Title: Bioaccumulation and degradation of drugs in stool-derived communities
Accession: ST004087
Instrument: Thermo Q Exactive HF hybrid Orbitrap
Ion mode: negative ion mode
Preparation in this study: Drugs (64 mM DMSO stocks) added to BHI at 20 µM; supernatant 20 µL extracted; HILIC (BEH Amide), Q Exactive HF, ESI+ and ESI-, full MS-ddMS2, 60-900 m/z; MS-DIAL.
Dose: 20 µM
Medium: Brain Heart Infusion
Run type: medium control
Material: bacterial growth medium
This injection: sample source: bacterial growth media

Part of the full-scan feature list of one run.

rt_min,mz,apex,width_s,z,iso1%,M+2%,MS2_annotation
0.35,406.861,3.1e6,2,-,-,-,
0.35,101.708,1.9e6,2,-,-,-,
0.36,412.827,4.8e6,2,1,17,-,
0.36,406.995,2.4e6,2,-,-,-,
0.36,404.840,4.2e8,2,1,14,79,
0.36,402.843,2.2e8,2,1,14,-,
0.36,408.834,1.4e8,2,1,15,25,
0.36,194.918,5.4e6,3,1,7,93,C6H2Cl3O-
0.36,101.209,4.0e6,2,-,-,-,
0.36,101.211,3.3e6,3,-,-,-,
0.36,101.709,3.1e6,3,1,12,-,
0.36,101.711,2.6e6,3,-,-,-,
0.36,100.710,2.2e6,2,-,-,-,
0.36,406.805,2.1e6,3,3,49,-,
0.36,406.811,1.8e6,3,-,-,-,
0.36,100.712,1.8e6,3,-,-,-,
0.38,190.928,6.0e6,9,-,-,-,
0.39,128.034,2.6e6,4,-,-,-,
0.39,393.278,2.0e6,2,1,20,-,
0.39,547.016,1.6e6,1,-,-,-,
0.41,180.103,2.9e6,1,1,11,-,
0.41,256.134,2.6e6,1,-,-,-,
0.41,166.050,2.5e6,2,-,-,-,
0.42,121.029,3.1e7,2,1,7,1,
0.42,144.045,1.7e7,2,-,-,-,C9H6NO-
0.42,150.019,9.6e6,2,1,7,-,
0.42,242.140,4.4e6,2,-,-,-,
0.42,228.124,3.8e6,2,1,14,-,C11H18NO4-
0.42,112.985,3.1e7,2,1,2,-,
0.42,189.076,1.6e7,2,1,9,-,C8H13O5-
0.42,187.007,1.5e7,2,1,7,4,C7H7O4S-
0.42,195.114,6.0e6,2,1,10,-,C10H15N2O2-
0.42,188.986,3.7e6,2,-,-,-,
0.42,126.904,3.2e6,2,-,-,-,
0.42,178.880,2.9e6,1,-,-,-,
0.42,136.040,2.9e6,2,1,6,-,
0.42,68.995,2.8e6,2,-,-,-,
0.42,154.980,2.7e6,2,1,6,-,
0.42,203.002,2.4e6,2,-,-,-,
0.42,160.920,1.9e6,2,-,-,-,
0.43,122.024,2.2e6,3,1,9,-,
0.44,126.952,9.1e6,2,-,-,-,CH3O3S2-
0.44,61.987,1.8e6,2,-,-,-,
0.45,231.932,4.4e6,13,-,-,-,
0.45,160.841,1.7e6,3,-,-,-,
0.45,162.839,1.7e6,3,-,-,-,
0.46,193.090,5.3e6,3,1,9,5,
0.47,82.953,4.7e6,3,-,-,-,
0.47,242.140,2.5e6,2,1,14,-,
0.47,84.950,1.9e6,2,-,-,-,
0.47,228.124,5.6e6,2,1,11,-,C11H18NO4-
0.47,253.062,1.9e6,2,1,14,-,
0.47,255.129,1.6e6,3,-,-,-,C11H19N4OS-
0.48,156.102,5.4e6,1,-,-,-,C8H14NO2-
0.49,130.087,3.4e6,7,-,-,-,
0.49,101.024,1.9e6,2,-,-,-,
0.49,214.108,1.7e6,2,1,9,-,C10H16NO4-
0.50,200.093,3.6e7,3,1,10,1,C9H14NO4-
0.50,156.102,9.9e6,3,1,8,-,C8H14NO2-
0.51,234.077,3.4e6,6,1,14,-,C12H12NO4-
0.52,200.129,1.2e7,3,1,9,-,
0.52,137.024,3.8e6,3,-,-,-,C7H5O3-
0.52,112.985,1.6e7,4,-,-,-,
0.52,186.077,1.1e7,6,1,8,-,C8H12NO4-
0.52,140.035,1.1e7,2,1,7,-,
0.52,126.952,1.0e7,1,-,-,-,CH3O3S2-
0.52,151.039,4.4e6,3,1,12,-,
0.52,307.073,3.9e6,2,1,18,-,
0.52,142.087,3.2e6,5,1,9,-,C7H12NO2-
0.53,175.061,5.3e6,2,1,7,-,C7H11O5-
0.53,107.049,3.3e6,2,1,10,-,
0.54,131.071,3.1e7,4,1,7,1,C6H11O3-
0.54,186.113,4.0e6,4,1,10,-,C9H16NO3-
0.54,428.186,2.9e6,3,1,23,-,
0.54,234.113,2.7e6,5,1,18,-,
0.54,84.950,3.7e6,4,-,-,-,
0.54,167.046,2.4e6,2,1,10,-,
0.54,129.018,1.7e6,1,1,9,-,
0.55,82.953,8.9e6,4,-,-,-,
0.55,115.003,2.2e6,2,1,5,-,
0.56,117.055,2.2e7,2,-,-,-,C5H9O3-
0.56,145.050,7.2e6,2,1,6,-,C6H9O4-
0.56,210.077,2.0e6,3,1,12,-,C10H12NO4-
0.57,115.003,2.6e6,4,1,5,-,
0.59,165.055,5.5e6,5,1,10,-,C9H9O3-
0.59,218.049,2.2e6,7,1,8,5,C8H12NO4S-
0.59,218.085,1.8e6,6,1,9,6,C9H16NO3S-
0.60,117.055,4.1e7,3,1,5,1,C5H9O3-
0.60,89.024,2.5e7,2,1,3,1,
0.60,112.985,1.3e7,4,-,-,-,
0.60,129.055,5.0e6,1,-,-,-,
0.60,110.957,4.7e6,1,-,-,-,
0.61,161.045,3.3e6,4,1,7,-,C6H9O5-
0.61,259.109,3.3e6,6,1,15,-,
0.62,110.957,7.5e6,1,-,-,-,
0.62,172.097,1.5e7,5,1,9,-,C8H14NO3-
0.62,103.039,1.2e7,3,1,5,-,C4H7O3-
0.62,129.055,6.4e6,4,-,-,-,
0.62,130.087,2.7e6,6,-,-,-,
0.63,110.975,2.7e6,5,-,-,-,
